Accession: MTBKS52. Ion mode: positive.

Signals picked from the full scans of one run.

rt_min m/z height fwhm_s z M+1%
4.53 587.117 4.8e1 2 - -
4.53 111.014 3.4e1 6 - -
4.53 115.963 1.7e1 3 - -
4.53 111.982 1.5e1 12 - -
4.53 102.008 1.0e1 4 - -
4.54 110.011 1.1e1 4 - -
4.55 279.168 4.9e1 5 - -
4.55 117.926 1.3e1 4 - -
4.55 665.060 1.1e1 5 - -
4.56 415.087 5.9e1 4 - -
4.56 186.950 3.2e1 5 - -
4.56 611.165 2.4e1 3 - -
4.56 918.088 1.6e1 3 - -
4.57 596.160 2.9e1 5 - -
4.58 307.096 2.8e1 5 - -
4.59 618.242 6.8e1 2 - -
4.59 623.200 5.2e1 4 - -
4.62 115.963 1.1e1 4 - -
4.63 356.223 4.3e1 4 - -
4.63 111.978 1.4e1 6 - -
4.63 577.138 3.4e1 14 - -
4.64 141.955 3.8e1 16 - -
4.64 554.202 3.1e1 3 - -
4.65 538.214 6.8e1 3 - -
4.65 593.138 4.9e1 5 - -
4.65 358.137 4.7e1 4 - -
4.65 544.162 2.4e1 5 - -
4.65 536.140 2.4e1 6 - -
4.66 609.143 6.3e1 3 - -
4.66 346.206 3.7e1 4 - -
4.66 111.017 2.9e1 7 - -
4.66 137.058 2.7e1 4 - -
4.66 110.015 1.1e1 6 - -
4.67 621.188 2.3e1 3 - -
4.69 501.035 5.3e1 4 - -
4.69 547.039 3.3e1 3 - -
4.70 381.092 4.1e1 5 - -
4.70 549.047 1.5e1 3 - -
4.70 111.986 1.1e1 6 - -
4.71 500.024 4.3e1 4 - -
